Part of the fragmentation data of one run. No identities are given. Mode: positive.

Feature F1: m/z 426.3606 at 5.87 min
mass	97.0637	173.0774	194.8773	195.1427	261.0580	292.8987	294.3605	303.8123	307.2622	308.2703	339.6779	371.1294	376.3784	377.0660	405.1589	406.1647	417.8328	418.1654	419.0092	423.1844	424.1669	426.3576
Height	20.7	16.9	14.1	14.3	14.8	18.2	15.2	21.8	100.0	34.0	15.6	15.6	18.8	13.7	14.7	19.7	14.8	15.2	15.2	25.6	38.5	87.4

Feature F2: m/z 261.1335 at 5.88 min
mass	105.0730	141.9817	160.0596	166.8647	171.0999	205.8686	211.9630	219.0522	230.9365	240.9365	248.9351	259.1501
Height	100.0	95.7	36.6	83.9	39.8	74.2	90.3	82.8	91.4	92.5	62.4	79.6

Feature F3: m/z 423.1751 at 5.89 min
mass	153.0923	154.0960	163.1941	218.1459	229.0740	242.9602	279.0364	295.0126	301.1971	307.2635	360.3566	363.7594	369.1262	369.1505	387.1457	404.2021	405.1598	406.1526	407.1582	415.0034	421.3378	423.1743
Height	15.7	18.5	22.9	16.3	14.9	15.9	12.9	13.0	13.2	21.7	20.2	12.9	13.4	16.8	14.4	13.6	64.8	20.6	14.9	18.5	27.4	100.0

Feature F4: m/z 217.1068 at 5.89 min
mass	162.9373	217.1057
Height	22.2	100.0

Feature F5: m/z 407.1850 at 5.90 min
mass	187.9077	225.1530	241.1471	288.9597	298.8904	303.1813	314.8368	321.1718	336.0909	344.8300	358.3664	366.8993	367.1545	368.1650	368.8790	370.0025	385.1560	388.1459	388.9083	396.9521	399.8551	405.1715
Height	61.0	41.2	62.1	35.7	45.6	53.3	45.0	39.5	39.5	32.4	47.8	41.2	76.3	51.1	35.7	39.0	80.2	54.4	74.7	54.9	49.4	100.0

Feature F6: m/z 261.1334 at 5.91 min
mass	172.9114	173.9305	184.1022	219.0606	233.1221	239.9361	243.9549	246.1792	248.9462	261.1322
Height	12.0	10.4	10.7	12.3	3.3	12.5	11.9	12.5	2.2	100.0

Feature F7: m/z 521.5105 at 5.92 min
mass	133.0852	147.1024	267.1820	267.9602	320.9769	342.9173	366.0540	370.8066	429.2569	434.7873	439.9140	441.9971	447.8501	451.4964	498.4886	498.5152	498.9916	502.2740	507.5050	508.0132	511.9822	513.5466
Height	30.0	37.5	34.4	31.6	37.2	41.1	36.8	30.4	29.6	43.1	43.5	43.9	30.4	34.4	83.4	79.8	39.5	30.4	100.0	40.3	49.8	33.2

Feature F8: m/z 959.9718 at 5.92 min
mass	252.9258	257.9282	279.1233	285.0194	320.1898	333.1955	339.2803	373.2196	453.2336	702.8931	742.6581	790.2991	848.4275	872.9489	892.6406	907.0230	920.5941	920.9620	939.1281	957.6362	957.9902	959.9660
Height	5.8	8.0	9.0	6.5	9.5	8.0	7.2	6.5	6.9	9.5	5.9	7.4	5.5	5.7	5.6	5.5	7.5	6.0	8.9	31.5	7.6	100.0

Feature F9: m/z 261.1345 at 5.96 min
mass	128.3280	241.4336	261.1351
Height	2.5	2.8	100.0

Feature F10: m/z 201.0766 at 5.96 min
mass	165.0048	167.0216	178.9758	201.0743
Height	11.3	16.9	11.2	100.0

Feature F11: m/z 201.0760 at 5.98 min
mass	145.9775	189.1392	194.0269	201.0731
Height	18.5	8.7	10.8	100.0

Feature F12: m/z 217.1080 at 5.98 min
mass	174.9735	194.9407	217.1091
Height	24.4	19.3	100.0

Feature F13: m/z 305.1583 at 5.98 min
mass	209.0000	224.9095	247.0855	255.9024	267.2216	268.2538	294.8529	305.1559
Height	14.3	16.8	7.8	21.3	14.8	17.4	10.4	100.0

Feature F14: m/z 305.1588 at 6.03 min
mass	212.9336	215.8927	227.0643	260.1514	270.8748	286.2665	289.0375	303.1888	305.1552
Height	19.1	28.8	27.2	29.1	21.6	18.3	13.5	17.0	100.0

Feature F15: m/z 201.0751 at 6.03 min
mass	159.9569	171.9698	177.9538
Height	84.4	100.0	23.4

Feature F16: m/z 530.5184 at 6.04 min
mass	89.0594	179.1120	207.0522	221.1408	261.0685	265.2569	272.9233	273.9933	283.1767	290.8224	323.1889	363.8975	406.2262	406.8410	498.5058	503.3011	507.1705	507.4940	508.0003	516.5124	517.0080	528.3241
Height	71.3	35.6	32.0	34.8	38.9	36.5	41.4	34.8	40.2	42.6	35.6	44.3	36.9	32.4	100.0	39.4	34.0	59.8	90.2	34.4	31.6	34.0

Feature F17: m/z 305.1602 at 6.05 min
mass	231.1372	283.1664	289.2260	305.1576
Height	16.2	23.2	3.3	100.0

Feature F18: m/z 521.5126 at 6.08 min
mass	193.0909	272.8918	307.2602	312.8445	360.3550	391.9616	411.1642	422.7364	444.2777	445.3126	446.0290	451.4895	453.9539	474.8580	498.4938	501.9590	507.4979	508.0025	509.8147	516.5153	518.5141	519.3649
Height	19.7	22.9	16.8	18.4	22.5	24.2	22.1	16.0	19.5	15.8	18.4	25.8	16.0	18.4	47.1	18.0	100.0	31.8	17.6	16.6	18.8	16.8

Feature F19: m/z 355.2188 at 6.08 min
mass	107.0706	107.0844	119.9566	172.0823	254.8669	257.9536	258.9193	273.1331	285.2548	308.9084	313.0066	313.1301	316.8370	317.8881	320.2284	325.9475	334.0547	335.9640	337.1954	344.2265	345.8903	355.2144
Height	68.2	47.1	22.8	28.3	19.4	20.8	18.8	26.6	17.9	24.6	26.6	19.4	22.3	29.2	20.5	19.1	31.5	19.1	26.9	24.9	25.7	100.0

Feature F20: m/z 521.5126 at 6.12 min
mass	138.9915	198.1557	255.1298	284.1219	290.9341	317.2148	325.3091	350.8615	360.8287	398.8952	403.7949	419.1699	424.5190	475.8015	480.4937	498.4969	498.9908	505.3066	507.5025	508.0129	508.4956	509.5406
Height	28.0	37.2	48.7	56.3	44.4	29.5	41.4	42.1	46.8	41.0	39.5	37.2	27.6	36.0	31.8	75.5	47.9	46.4	100.0	39.8	47.9	28.0

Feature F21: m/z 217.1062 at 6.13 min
mass	111.1201	194.1072	200.9650	206.1304	217.1049
Height	13.8	14.0	9.7	20.9	100.0

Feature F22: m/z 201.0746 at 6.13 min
mass	100.9916	146.0231	154.1217	182.9829	201.0718
Height	18.9	14.2	24.0	24.3	100.0

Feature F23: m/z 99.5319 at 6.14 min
mass	79.0196	88.0218	97.0301
Height	67.6	9.0	100.0

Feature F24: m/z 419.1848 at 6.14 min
mass	125.0983	227.1410	233.0139	245.9953	248.9147	255.8974	256.9826	261.0764	282.2824	285.1158	321.1457	330.8893	333.3519	341.2652	353.3648	354.8257	368.8686	371.9002	375.3541	396.2007	401.1632	419.1845
Height	12.8	12.3	14.7	11.5	10.4	11.7	15.5	12.2	17.4	10.6	12.8	15.8	12.7	17.9	16.9	17.2	13.0	10.1	15.3	10.9	12.5	100.0

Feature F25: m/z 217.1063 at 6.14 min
mass	105.0322	152.9529	175.1001	194.9446	198.9607	200.9233	200.9884	217.1054
Height	17.9	26.1	20.0	26.4	23.5	17.1	30.7	100.0

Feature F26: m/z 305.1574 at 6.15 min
mass	135.0799	183.0769	205.0404	266.9526	269.9106	270.1452	275.9000	305.1560
Height	11.1	6.7	10.8	10.4	11.2	8.7	12.3	100.0

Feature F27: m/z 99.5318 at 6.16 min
mass	79.0177	88.0225	89.0014	97.0307
Height	63.6	100.0	20.4	17.3

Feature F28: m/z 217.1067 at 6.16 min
mass	98.9834	215.1413	217.1029
Height	27.1	7.0	100.0

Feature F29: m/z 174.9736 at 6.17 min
mass	93.0505	174.9759
Height	32.5	100.0

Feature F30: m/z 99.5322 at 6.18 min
mass	80.9977	88.0241	90.5267	99.5320
Height	37.5	100.0	35.2	57.3

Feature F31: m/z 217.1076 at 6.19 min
mass	184.0992	215.1013	217.1040
Height	3.2	21.8	100.0

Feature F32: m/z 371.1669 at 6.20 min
mass	97.1034	189.9783	201.1317	230.0467	268.2611	269.2766	280.1538	283.2618	284.2416	284.2693	312.3781	313.1411	336.3260	339.9597	343.1673	353.2200	355.2724	358.7391	358.8743	369.2922	369.3672	371.1675
Height	13.7	22.2	15.2	17.0	24.4	22.8	9.1	100.0	5.0	51.8	17.2	12.4	7.8	23.9	10.9	11.3	28.5	15.6	22.4	25.2	5.4	65.9

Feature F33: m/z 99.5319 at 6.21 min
mass	79.0161	87.0061	88.0233	97.0272
Height	32.1	31.9	100.0	20.3

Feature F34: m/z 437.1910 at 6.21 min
mass	225.1529	241.1902	277.1000	277.1642	277.8569	279.1851	310.8845	323.2119	353.0765	365.1481	373.2053	376.2388	383.1607	405.8747	410.9556	417.6630	419.1759	420.1803	421.2173	429.3351	435.5329	437.1860
Height	20.8	8.7	8.1	11.8	10.4	8.8	8.6	8.2	12.0	35.0	8.0	11.7	13.9	8.7	9.1	8.1	56.1	20.0	9.5	11.0	7.9	100.0

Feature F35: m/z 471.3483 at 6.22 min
mass	125.0970	135.1140	158.0190	187.1452	196.0679	213.1696	215.1392	227.1978	230.9396	254.1498	255.1776	297.9002	317.2066	317.2800	326.2050	377.2048	423.7928	435.3187	450.2608	452.8628	469.1557	471.3476
Height	7.5	5.2	7.6	9.3	8.4	4.9	8.2	5.4	7.2	6.8	4.9	8.3	5.8	7.7	10.8	10.0	11.9	11.6	10.5	6.2	11.8	100.0

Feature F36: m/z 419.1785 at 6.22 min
mass	172.9567	240.9835	277.0040	282.2814	283.2787	294.3225	332.8543	338.8910	341.2663	361.8549	365.1504	366.1484	368.9923	369.8784	380.8404	383.1776	399.3518	400.3582	401.1640	404.2589	417.3777	419.1785
Height	6.5	7.0	12.3	26.2	10.2	9.8	12.0	12.5	54.2	10.1	9.0	8.1	6.5	8.0	11.8	9.5	14.5	8.5	19.0	8.0	7.6	100.0

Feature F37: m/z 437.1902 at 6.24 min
mass	152.0792	222.0492	225.1552	239.1317	245.8667	258.9934	278.0149	279.0317	283.8525	287.1917	331.2180	341.2628	346.8757	348.9510	363.8570	376.2501	401.1589	416.4077	419.1793	420.1775	421.1828	437.1918
Height	8.3	10.1	24.8	11.0	9.5	12.3	8.9	8.9	11.6	16.5	15.4	9.1	9.4	10.5	12.0	9.0	17.4	8.8	51.9	34.3	9.5	100.0

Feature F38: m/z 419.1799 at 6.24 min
mass	135.1139	195.1120	263.2499	277.0160	278.9961	282.2786	291.0374	314.8587	319.2892	327.3135	341.2709	351.8800	353.8313	355.1534	365.1413	383.3268	398.1943	399.1398	401.1239	401.1659	402.1703	419.1814
Height	21.8	23.9	20.7	26.0	18.8	31.0	16.8	27.1	16.3	20.5	37.0	32.2	16.3	16.3	24.6	26.2	28.7	19.8	23.0	86.9	16.3	100.0

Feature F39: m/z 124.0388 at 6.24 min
mass	80.5153	124.0412
Height	87.9	100.0

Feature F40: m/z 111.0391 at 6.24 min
mass	79.0215	87.0033	92.9413	96.0158	96.9684	97.0996	100.0298
Height	50.8	66.9	80.8	80.0	80.8	32.3	100.0

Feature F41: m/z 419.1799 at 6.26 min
mass	227.2010	259.1906	279.0359	282.2794	282.3471	283.2775	292.9039	303.2038	304.6945	309.8142	319.1039	319.8681	320.1954	335.1798	341.2601	365.1378	383.1541	388.9079	401.1768	402.1709	405.1610	419.1796
Height	32.0	28.1	43.8	100.0	45.9	34.2	28.1	21.4	42.7	26.0	33.8	36.6	23.1	18.5	17.4	29.2	12.8	17.8	44.8	16.0	41.6	99.3

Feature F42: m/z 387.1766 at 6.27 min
mass	109.1007	136.9211	172.9397	195.0170	208.9653	226.1120	275.0384	284.9135	291.8908	303.1793	308.9194	315.9074	320.8729	329.2136	343.1808	349.1546	350.8677	352.8706	368.9034	369.1639	371.3871	387.1815
Height	16.5	15.1	51.7	23.9	21.4	29.4	22.5	13.2	31.6	20.3	43.1	26.4	21.7	17.6	18.1	23.9	34.1	22.8	31.1	100.0	26.7	26.7

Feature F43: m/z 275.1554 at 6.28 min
mass	147.0037	179.1766	184.0600	211.2004	230.9358	256.9688	257.1365	259.1465	259.1802	262.0511	275.1558
Height	13.4	10.8	1.9	5.1	7.7	10.5	12.9	11.8	4.0	15.9	100.0

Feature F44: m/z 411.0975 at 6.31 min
mass	176.9706	237.8045	287.1855	321.8968	336.1342	369.1596	370.1628	372.8689	383.1665	386.1845	387.1557	391.1623	391.8422	392.1770	393.1786	404.1335	411.0959
Height	12.8	10.7	18.2	21.5	15.4	12.2	10.5	7.7	17.9	13.4	12.8	13.0	4.7	10.5	12.8	16.4	100.0

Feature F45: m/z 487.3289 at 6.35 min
mass	149.0992	184.0885	245.0624	275.8983	313.3792	331.2581	333.0953	339.8890	342.0425	363.8334	369.8408	394.8395	398.8630	407.3387	418.8796	426.8363	440.0456	444.8185	461.8367	471.2961	485.3927	487.3257
Height	15.6	10.8	14.7	22.2	22.7	11.5	13.1	12.6	19.0	21.3	11.7	14.0	10.6	36.5	9.6	10.5	12.6	20.2	19.9	12.9	12.1	100.0

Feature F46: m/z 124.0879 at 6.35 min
mass	123.9668	124.0876	124.1115	124.2864
Height	16.8	100.0	13.8	3.1

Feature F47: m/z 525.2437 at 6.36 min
mass	189.0433	227.1040	243.1719	259.2111	261.1827	273.8527	355.8340	375.2353	381.1899	381.6952	382.6907	420.0634	440.1950	445.2824	445.3118	459.0598	494.8209	500.5038	508.5191	522.3231	523.3017	525.2434
Height	9.4	11.0	11.0	8.9	17.3	10.2	9.3	16.9	9.0	10.3	26.4	9.6	13.2	23.9	9.9	9.6	12.1	10.2	17.6	14.5	15.2	100.0

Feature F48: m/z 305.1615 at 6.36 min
mass	102.9167	109.0986	111.1191	138.0641	229.2191	244.1316	245.1147	245.1395	248.0599	248.8963	285.8683	305.1589
Height	3.6	10.6	21.1	3.6	14.3	15.1	13.0	21.7	18.3	11.8	12.0	100.0

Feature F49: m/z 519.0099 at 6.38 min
mass	102.0356	219.1329	224.0668	246.9222	255.9521	283.0820	304.2324	338.2183	405.2343	416.4610	427.3481	437.7947	443.7162	446.2495	451.4792	498.4957	499.0004	507.4993	510.2805	516.7040	517.3262	517.3704
Height	14.1	12.2	12.7	11.4	14.2	11.2	12.4	12.2	13.9	14.6	21.5	11.7	14.2	26.8	16.3	20.0	27.5	100.0	15.1	20.7	12.0	45.1

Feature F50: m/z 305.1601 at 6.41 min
mass	215.8544	222.1570	231.9218	285.1609	285.2704	286.2573	305.1574
Height	4.7	10.2	8.6	6.4	5.9	6.5	100.0

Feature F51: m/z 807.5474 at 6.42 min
mass	133.0869	147.0794	176.0900	196.0279	218.0941	255.1550	281.2510	283.2667	471.4283	482.7986	537.8041	564.2288	625.2859	629.3939	635.1187	644.3956	693.4241	701.3607	791.2180	804.5134	805.6053	807.5460
Height	3.6	4.3	4.4	3.7	4.2	3.9	7.4	5.8	3.8	4.2	4.6	3.6	3.9	5.1	4.6	4.0	4.8	4.0	4.1	4.2	3.5	100.0

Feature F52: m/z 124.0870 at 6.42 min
mass	96.0841	124.0902
Height	18.3	100.0

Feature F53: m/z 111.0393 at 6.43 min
mass	74.9273	88.0233	89.0256	97.0277	100.0303	106.0362
Height	21.6	100.0	33.1	30.3	31.2	40.9

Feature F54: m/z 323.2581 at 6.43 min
mass	141.1617	247.2463	301.8995	316.1968	320.1606	323.2577
Height	64.3	58.7	100.0	90.5	39.7	50.8

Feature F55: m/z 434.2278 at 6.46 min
mass	151.1034	206.1586	249.1439	268.9525	278.8992	295.1100	296.1988	301.2075	309.2855	309.8889	321.1310	340.2542	346.8723	400.2476	406.8236	416.2180	417.2126	417.3183	418.1963	425.2463	432.2766	434.2269
Height	10.5	5.6	4.4	3.5	6.1	6.8	5.6	3.8	3.8	6.9	3.3	4.2	3.5	2.6	5.1	17.0	15.4	4.9	3.5	6.0	6.0	100.0

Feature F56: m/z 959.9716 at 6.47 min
mass	281.1520	328.9402	333.1862	365.1302	422.2345	556.5372	585.3125	586.7139	614.2180	706.9624	734.1711	738.7229	812.6381	824.1102	836.6827	859.3522	864.6161	892.0331	955.5799	956.9768	957.2815	959.9750
Height	15.2	9.7	17.1	13.8	15.9	13.7	14.2	14.0	9.4	15.0	11.3	21.5	13.5	14.2	9.6	11.8	12.5	10.8	14.7	12.6	17.8	100.0

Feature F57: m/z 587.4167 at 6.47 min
mass	117.0965	137.0949	210.1602	312.1962	319.2283	383.7550	397.1844	397.3354	399.8506	404.2560	417.2780	434.8063	503.3118	508.7141	515.3290	523.4739	527.3192	528.7480	528.8202	540.8098	570.7731	587.4174
Height	6.6	4.8	5.4	4.9	8.3	6.6	6.0	11.5	8.4	5.4	6.8	7.0	7.4	7.7	5.6	6.6	5.3	5.6	5.3	11.3	9.2	100.0

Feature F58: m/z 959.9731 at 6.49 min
mass	163.1147	243.1662	269.2571	309.0915	449.3754	599.0732	675.8602	739.1477	765.5912	768.4446	798.1437	802.6761	892.2130	903.4479	908.6921	912.2679	936.5178	956.4099	957.5129	957.6278	957.7684	959.9691
Height	16.5	21.2	20.9	18.1	18.6	17.2	29.1	20.2	21.9	22.6	20.7	19.5	20.2	17.9	18.8	17.4	18.1	25.1	19.5	32.6	16.7	100.0

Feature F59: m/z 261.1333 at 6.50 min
mass	225.0422	242.1837	261.1345
Height	8.2	11.1	100.0

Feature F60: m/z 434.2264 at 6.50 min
mass	107.0864	123.1167	153.0919	194.9188	238.8719	266.0710	274.0411	308.9203	311.2376	326.2292	326.3249	333.8520	338.8952	376.8843	378.8327	381.8563	388.8905	393.1934	400.8887	415.2221	416.2203	431.7314
Height	41.0	49.2	53.3	42.1	40.0	56.9	32.8	51.3	27.2	37.4	31.8	31.8	50.3	43.1	44.1	49.8	45.1	27.7	45.1	39.0	100.0	57.4

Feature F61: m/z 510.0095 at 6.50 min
mass	87.0447	166.0918	219.2045	225.1618	247.9283	260.0881	279.9651	301.2618	316.8531	354.2659	382.8666	411.9531	419.3134	432.9248	439.2178	441.9353	482.9781	493.2366	498.4918	507.4933	507.9963	508.4955
Height	43.6	35.3	39.0	35.3	32.6	36.7	34.9	34.4	33.0	36.7	57.8	34.4	38.5	33.9	46.8	55.0	36.2	36.7	100.0	49.5	94.0	33.9

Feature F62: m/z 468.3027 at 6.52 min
mass	89.0625	133.0872	171.0379	190.1701	210.1256	215.0337	237.0760	238.8672	243.1210	259.1581	283.1747	283.8957	301.2776	347.1391	390.3714	422.3494	437.2412	448.8481	449.3507	458.8159	465.8258	468.3044
Height	38.0	19.6	12.9	16.5	14.2	12.7	14.7	23.8	13.6	14.9	14.0	15.6	26.4	13.8	13.5	18.4	11.1	21.1	12.0	16.4	14.4	100.0

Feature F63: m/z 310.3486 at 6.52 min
mass	215.0811	236.1361	245.0851	245.8576	248.9404	252.8633	288.1706	290.9009	291.1646	291.8893	299.6716	310.3450
Height	12.4	10.8	7.9	14.5	9.8	8.3	11.5	4.6	12.1	11.2	12.5	100.0

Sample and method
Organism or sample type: Homo sapiens
Acquired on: maXis
Preparation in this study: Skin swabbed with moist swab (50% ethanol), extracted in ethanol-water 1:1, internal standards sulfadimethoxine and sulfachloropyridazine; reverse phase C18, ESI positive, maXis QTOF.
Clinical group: healthy
Material: facial skin swab
Extract: ethanol-water 1:1
Method: C18 reverse phase, ESI positive, maXis
Study: Shiseido skin samples
Accession: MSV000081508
